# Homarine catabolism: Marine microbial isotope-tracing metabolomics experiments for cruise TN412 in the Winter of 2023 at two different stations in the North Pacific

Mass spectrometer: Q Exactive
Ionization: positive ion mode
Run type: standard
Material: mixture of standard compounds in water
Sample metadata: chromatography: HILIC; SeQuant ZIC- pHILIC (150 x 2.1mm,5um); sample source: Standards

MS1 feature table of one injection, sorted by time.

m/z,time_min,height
149.023,0.04,2.5e5
135.117,0.04,2.4e5
153.055,0.04,2.3e5
121.029,0.04,1.9e5
105.070,0.04,1.9e5
127.112,0.04,1.8e5
391.284,0.04,1.7e5
123.117,0.04,1.5e5
111.117,0.04,1.4e5
151.112,0.04,1.3e5
111.044,0.04,1.3e5
170.027,0.04,1.2e5
184.043,0.04,8.4e4
71.086,0.04,7.7e4
171.138,0.04,7.4e4
133.101,0.04,7.0e4
185.154,0.04,4.7e4
123.044,0.06,2.3e5
109.065,0.06,1.6e5
145.122,0.06,1.5e5
119.086,0.06,1.4e5
159.138,0.06,1.1e5
215.164,0.06,1.0e5
214.255,0.06,8.5e4
213.077,0.06,8.3e4
139.039,0.06,7.2e4
167.107,0.06,7.0e4
198.185,0.06,6.4e4
298.083,0.06,3.9e4
84.045,0.09,2.5e5
96.045,0.10,1.3e5
561.827,0.12,2.3e5
398.885,0.12,2.1e5
749.802,0.12,1.9e5
381.878,0.12,1.9e5
686.330,0.12,1.7e5
94.066,0.12,1.7e5
602.348,0.12,1.7e5
258.054,0.12,1.4e5
158.165,0.12,1.2e5
487.862,0.14,2.0e5
739.811,0.14,1.9e5
410.162,0.14,1.5e5
833.783,0.14,1.2e5
128.574,0.14,9.9e4
131.118,0.15,2.3e5
140.107,0.15,2.0e5
531.825,0.15,1.6e5
89.080,0.15,1.0e5
297.913,0.18,2.2e5
428.276,0.18,1.7e5
369.135,0.18,1.3e5
354.099,0.18,1.3e5
130.159,0.18,8.7e4
520.355,0.18,7.6e4
87.056,0.18,7.0e4
742.757,0.18,5.7e4
381.895,0.20,1.9e5
611.863,0.20,1.1e5
60.065,0.22,5.9e4
362.093,0.23,1.3e5
358.234,0.23,5.5e4
257.153,0.25,9.9e4
362.023,0.25,9.4e4
400.916,0.25,7.8e4
252.025,0.25,6.9e4
286.213,0.25,5.4e4
147.959,0.26,2.4e5
184.181,0.26,6.9e4
165.114,0.26,5.3e4
122.097,0.26,4.9e4
68.050,0.28,5.7e4
67.042,0.29,8.8e4
209.973,0.29,6.3e4
407.151,0.29,5.7e4
424.850,0.29,4.8e4
66.035,0.29,3.7e4
73.065,0.31,5.7e4
80.948,0.31,5.1e4
202.922,0.31,5.1e4
89.035,0.31,4.6e4
224.881,0.32,4.6e4
230.248,0.32,4.5e4
216.095,0.34,4.1e4
340.268,0.36,7.7e4
215.088,0.36,5.6e4
178.123,0.37,5.9e4
60.082,0.37,5.7e4
128.875,0.37,3.5e4
497.856,0.39,5.9e4
447.850,0.40,6.5e4
354.896,0.40,5.8e4
199.169,0.40,4.1e4
103.087,0.42,1.9e5
224.882,0.42,5.1e4
571.846,0.42,4.3e4
392.288,0.42,3.7e4
169.980,0.43,1.3e5
215.164,0.43,5.1e4
112.050,0.43,4.6e4
764.739,0.43,4.3e4
528.887,0.43,4.3e4
88.113,0.45,1.1e5
127.087,0.47,4.8e4
353.936,0.47,4.3e4
258.054,0.48,5.1e4
107.071,0.48,4.5e4
75.100,0.50,1.5e5
435.182,0.50,5.8e4
460.271,0.50,5.1e4
747.830,0.50,5.1e4
105.043,0.51,5.9e4
130.065,0.51,3.7e4
230.916,0.53,5.0e4
209.973,0.53,4.9e4
294.874,0.53,3.6e4
335.978,0.55,5.2e4
106.972,0.55,4.6e4
310.061,0.55,4.3e4
77.039,0.55,4.3e4
853.794,0.58,5.6e4
215.088,0.58,4.4e4
159.031,0.58,3.5e4
384.403,0.59,5.7e4
188.027,0.59,3.8e4
136.062,0.59,3.6e4
436.342,0.61,5.7e4
100.051,0.62,4.5e4
125.108,0.62,4.2e4
216.095,0.62,3.9e4
114.119,0.64,1.3e5
381.895,0.64,6.1e4
135.102,0.64,3.9e4
89.035,0.64,2.9e4
215.077,0.67,4.5e4
112.025,0.68,3.3e4
95.025,0.70,9.0e4
429.279,0.70,4.1e4
290.853,0.70,3.4e4
184.889,0.72,7.1e4
136.087,0.72,6.3e4
137.082,0.72,5.5e4
655.828,0.72,3.6e4
102.034,0.73,4.0e4
65.027,0.73,3.9e4
217.089,0.73,3.7e4
199.169,0.73,3.6e4
462.917,0.73,2.9e4
258.054,0.75,4.4e4
105.044,0.75,4.1e4
769.812,0.75,3.9e4
465.853,0.76,3.6e4
440.908,0.76,3.3e4
256.059,0.78,7.6e4
484.899,0.78,5.3e4
136.062,0.78,4.0e4
571.846,0.78,3.8e4
811.804,0.78,3.1e4
212.074,0.79,7.7e4
66.035,0.79,3.8e4
581.837,0.79,3.5e4
220.133,0.81,3.7e4
110.097,0.82,8.3e4
297.042,0.82,5.2e4
332.869,0.82,3.7e4
112.051,0.82,3.4e4
112.421,0.84,5.6e4
122.097,0.84,4.5e4
123.056,0.84,4.3e4
357.990,0.84,3.9e4
77.039,0.84,3.7e4
129.335,0.84,3.7e4
135.102,0.84,3.1e4
215.164,0.87,4.3e4
685.830,0.87,3.9e4
114.119,0.89,1.6e5
104.009,0.89,4.1e4
95.044,0.90,4.6e4
161.096,0.92,3.9e4
215.077,0.93,3.8e4
177.055,0.93,3.5e4
82.538,0.95,4.8e4
122.072,0.97,2.5e5
103.087,0.97,2.2e5
87.056,0.97,1.9e5
151.098,0.97,1.9e5
113.071,0.97,1.8e5
128.082,0.97,1.7e5
139.098,0.97,1.6e5
102.067,0.97,1.6e5
136.087,0.97,1.5e5
89.072,0.97,1.5e5
115.087,0.97,1.4e5
117.066,0.97,1.2e5
126.066,0.97,1.2e5
127.087,0.97,1.1e5
165.114,0.97,9.2e4
109.076,0.97,7.1e4
100.051,0.97,6.0e4
112.421,0.97,4.3e4
228.232,0.97,3.4e4
93.045,0.97,2.8e4
381.895,0.98,3.0e4
112.050,1.00,4.8e4
658.775,1.00,3.8e4
125.038,1.00,3.6e4
199.170,1.00,3.4e4
106.066,1.01,3.6e4
217.107,1.01,3.5e4
233.112,1.01,2.8e4
112.062,1.03,3.9e4
369.135,1.04,4.6e4
105.045,1.04,4.6e4
297.922,1.04,3.3e4
91.042,1.04,3.2e4
112.175,1.06,6.0e4
338.056,1.06,2.9e4
96.045,1.07,3.2e4
115.095,1.07,3.0e4
120.972,1.10,6.4e4
97.089,1.10,5.0e4
112.051,1.10,3.8e4
199.181,1.10,3.7e4
135.102,1.10,3.5e4
89.060,1.10,2.9e4
84.064,1.12,4.1e4
188.027,1.12,3.6e4
111.067,1.12,3.2e4
294.952,1.13,1.9e5
822.794,1.13,3.8e4
100.040,1.13,3.1e4
212.074,1.15,7.0e4
336.326,1.15,3.7e4
429.279,1.15,3.6e4
109.102,1.15,3.4e4
329.280,1.15,3.3e4
392.288,1.15,3.2e4
112.421,1.16,5.0e4
101.035,1.16,2.9e4
334.944,1.18,1.1e5
166.975,1.18,9.6e4
405.200,1.18,3.3e4
884.795,1.18,3.1e4
114.112,1.19,2.8e4
164.093,1.22,3.9e4
540.375,1.24,1.5e5
564.143,1.24,7.5e4
382.130,1.24,2.7e4
473.198,1.27,1.7e5
70.066,1.27,1.2e5
128.082,1.27,4.8e4
152.082,1.27,3.3e4
108.081,1.27,3.1e4
592.174,1.29,6.2e4
139.018,1.29,3.1e4
383.218,1.30,3.8e4
212.033,1.32,1.5e5
199.169,1.32,3.7e4
402.016,1.32,3.6e4
569.098,1.32,3.5e4
239.149,1.32,2.9e4
420.146,1.33,4.0e4
142.086,1.33,3.9e4
193.095,1.35,5.4e4
313.996,1.35,4.8e4
217.089,1.35,4.0e4
159.031,1.35,3.4e4
111.067,1.35,3.0e4
216.095,1.35,2.8e4
112.050,1.35,2.7e4
356.156,1.36,1.1e5
329.280,1.36,5.3e4
460.270,1.36,5.2e4
215.164,1.36,3.1e4
164.136,1.38,3.9e4
105.045,1.38,3.4e4
279.159,1.38,3.3e4
520.356,1.38,3.2e4
433.241,1.38,2.7e4
119.082,1.39,8.9e4
139.098,1.39,2.8e4
415.091,1.41,5.5e4
133.032,1.41,4.5e4
152.082,1.41,3.6e4
310.061,1.41,3.4e4
233.112,1.41,3.3e4
306.191,1.42,1.2e5
481.037,1.42,6.0e4
358.234,1.42,4.9e4
283.067,1.42,4.3e4
265.057,1.44,6.4e4
267.952,1.44,3.5e4
91.042,1.44,3.1e4
265.954,1.45,5.2e4
370.136,1.45,4.3e4
68.050,1.45,2.9e4
459.056,1.47,1.5e5
123.056,1.47,3.8e4
397.263,1.47,3.4e4
269.100,1.47,3.3e4
227.126,1.47,2.8e4
71.050,1.48,1.2e5
222.170,1.48,5.8e4
102.034,1.48,5.0e4
348.166,1.48,5.0e4
193.134,1.48,3.5e4
320.134,1.48,3.3e4
484.898,1.48,3.1e4
205.144,1.50,1.2e5
333.080,1.50,3.6e4
85.065,1.51,1.4e5
394.244,1.51,1.2e5
276.144,1.51,1.2e5
291.180,1.51,7.3e4
408.223,1.51,5.1e4
218.110,1.51,5.0e4
101.024,1.51,3.6e4
105.044,1.51,3.5e4
424.290,1.51,3.5e4
124.041,1.51,3.5e4
118.123,1.51,3.1e4
248.113,1.53,1.7e5
396.260,1.53,1.6e5
274.274,1.53,7.6e4
187.097,1.53,5.1e4
115.039,1.53,4.5e4
285.140,1.53,4.3e4
262.172,1.53,4.1e4
224.881,1.53,3.7e4
136.062,1.53,3.6e4
117.102,1.53,3.1e4
241.105,1.54,1.8e5
234.097,1.54,1.4e5
357.189,1.54,1.2e5
261.133,1.54,8.0e4
129.055,1.54,7.7e4
204.123,1.54,7.2e4
191.118,1.54,4.2e4
378.212,1.54,4.1e4
296.243,1.54,4.0e4
231.123,1.54,3.5e4
304.176,1.54,3.4e4
169.950,1.54,3.3e4
350.218,1.54,3.0e4
251.185,1.56,2.3e5
173.081,1.56,2.0e5
225.073,1.56,1.9e5
335.207,1.56,1.7e5
394.207,1.56,1.3e5
268.212,1.56,1.3e5
217.160,1.56,1.3e5
266.243,1.56,1.0e5
175.179,1.56,9.2e4
158.154,1.56,7.7e4
277.155,1.56,7.3e4
322.223,1.56,7.1e4
236.149,1.56,3.5e4
152.047,1.56,3.2e4
190.108,1.57,2.3e5
336.238,1.57,1.4e5
180.160,1.57,8.0e4
128.082,1.57,7.4e4
137.082,1.57,6.3e4
206.103,1.57,6.1e4
241.134,1.57,5.1e4
422.265,1.57,5.0e4
366.176,1.57,4.6e4
250.129,1.57,4.5e4
155.070,1.57,4.4e4
126.092,1.57,4.4e4
335.978,1.57,4.2e4
145.122,1.57,4.2e4
274.165,1.57,2.7e4
229.141,1.59,1.0e5
95.050,1.59,8.0e4
107.071,1.59,5.9e4
249.153,1.59,5.9e4
218.139,1.59,5.0e4
112.421,1.59,4.5e4
378.176,1.59,4.0e4
244.155,1.59,3.8e4
254.136,1.59,3.7e4
69.045,1.59,3.7e4
242.108,1.59,2.8e4
252.217,1.60,2.5e5
227.089,1.60,2.1e5
89.060,1.60,9.3e4
338.181,1.60,5.3e4
338.218,1.60,5.0e4
128.071,1.60,4.9e4
205.108,1.60,4.5e4
232.154,1.60,3.8e4
125.038,1.60,3.2e4
246.134,1.62,2.6e5
250.165,1.62,2.1e5
336.166,1.62,2.0e5
366.213,1.62,1.6e5
201.076,1.62,1.4e5
151.097,1.62,1.1e5
348.202,1.62,7.0e4
